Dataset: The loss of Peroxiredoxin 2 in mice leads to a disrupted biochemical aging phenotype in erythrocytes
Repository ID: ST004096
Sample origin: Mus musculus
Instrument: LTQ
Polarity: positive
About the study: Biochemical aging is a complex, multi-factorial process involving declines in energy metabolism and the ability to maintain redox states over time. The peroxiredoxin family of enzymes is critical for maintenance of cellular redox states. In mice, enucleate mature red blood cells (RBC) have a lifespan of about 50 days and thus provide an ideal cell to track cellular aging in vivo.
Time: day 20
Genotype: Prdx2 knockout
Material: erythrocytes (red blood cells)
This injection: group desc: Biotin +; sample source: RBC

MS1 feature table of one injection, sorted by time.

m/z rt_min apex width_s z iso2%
240.1 1.72 2.5e4 2 - -
121.1 1.73 5.0e4 20 - -
422.1 1.73 8.7e3 2 - -
411.0 1.74 1.9e4 17 - -
191.1 1.74 1.5e4 29 - -
375.3 1.74 6.9e3 4 - -
491.1 1.74 2.9e4 2 1 6
203.0 1.74 2.2e4 20 - -
411.7 1.74 2.2e4 13 - -
250.1 1.74 8.1e3 19 - -
394.5 1.76 4.6e4 3 - -
750.2 1.77 7.6e3 4 - -
412.6 1.77 7.2e3 6 - -
329.8 1.78 1.9e4 17 - -
242.1 1.79 9.9e3 15 - -
312.4 1.79 7.4e3 4 - -
410.1 1.80 1.1e4 10 - -
211.0 1.81 1.8e4 20 - -
237.1 1.81 1.2e4 4 - -
434.1 1.82 9.7e3 2 - -
302.2 1.84 5.3e4 2 - -
359.1 1.85 8.9e3 3 - -
387.2 1.85 8.5e3 3 - -
584.0 1.85 6.8e3 2 - -
531.1 1.85 2.6e4 2 - -
368.1 1.85 2.0e4 2 - -
369.2 1.85 1.9e4 2 - -
336.1 1.85 1.8e4 2 - -
343.8 1.85 1.8e4 3 - -
451.9 1.85 1.5e4 2 - -
446.1 1.85 1.4e4 3 - -
389.8 1.85 1.1e4 2 - -
444.9 1.85 1.1e4 4 - -
319.1 1.85 9.4e3 3 - -
309.1 1.85 9.2e3 5 - -
566.0 1.85 7.3e3 3 - -
345.1 1.86 2.5e4 2 - -
305.0 1.86 1.6e4 2 - -
410.2 1.86 1.5e4 6 - -
567.1 1.86 1.0e4 3 - -
452.8 1.86 9.0e3 3 - -
486.0 1.86 8.9e3 3 1 -
461.4 1.86 8.5e3 3 - -
428.0 1.86 8.2e3 3 - -
431.1 1.86 7.5e3 2 - -
344.0 1.86 7.3e3 10 - -
306.2 1.86 7.1e3 3 - -
455.0 1.86 6.9e3 3 - -
444.3 1.86 6.9e3 3 - -
411.4 1.87 2.3e4 5 - -
310.1 1.87 7.7e3 6 - -
419.0 1.87 1.5e4 8 - -
432.2 1.87 1.3e4 3 1 -
167.0 1.88 5.0e4 43 - -
254.1 1.89 8.4e3 16 - -
111.2 1.89 7.8e3 15 - -
250.1 1.90 8.2e3 21 - -
112.2 1.90 7.7e3 2 - -
380.1 1.90 1.8e4 1 1 17
225.1 1.90 1.8e4 6 - -
475.1 1.93 1.2e4 2 - -
491.1 1.93 7.1e3 2 - -
295.9 1.94 1.9e4 5 - -
411.8 1.94 1.8e4 7 1 -
160.1 1.95 1.9e4 22 - -
331.0 1.95 9.3e3 13 - -
436.1 1.95 3.8e4 3 1 8
411.1 1.96 3.0e4 2 - -
138.2 1.97 2.9e4 15 - -
110.1 1.97 1.0e4 2 - -
259.1 1.97 8.6e3 21 - -
394.4 1.98 4.7e4 17 - -
226.1 1.98 2.6e4 2 - -
246.0 1.98 1.3e4 16 - -
264.1 1.98 8.1e3 20 - -
217.1 1.98 4.3e4 27 - -
531.1 1.98 3.9e4 2 1 9
231.0 1.98 2.0e4 11 - -
308.2 1.98 7.6e3 19 - -
543.2 1.99 8.9e3 2 - -
194.1 2.00 2.7e4 21 - -
409.3 2.00 8.2e3 17 - -
410.6 2.01 1.2e4 4 - -
422.1 2.01 1.1e4 3 1 19
412.8 2.01 7.1e3 4 - -
316.2 2.02 4.6e4 2 1 -
220.1 2.04 5.9e4 2 - -
121.1 2.04 4.8e4 20 - -
329.9 2.04 2.3e4 18 - -
242.1 2.04 1.2e4 4 - -
412.5 2.05 6.8e3 3 - -
445.1 2.06 3.5e4 2 1 13
162.1 2.07 2.3e4 45 - -
422.1 2.07 7.0e3 2 - -
209.1 2.07 2.1e4 42 - -
265.1 2.07 8.8e3 14 - -
293.2 2.07 7.1e3 5 - -
411.9 2.09 1.6e4 10 - -
230.1 2.10 1.4e4 8 - -
229.0 2.11 3.1e4 2 - -
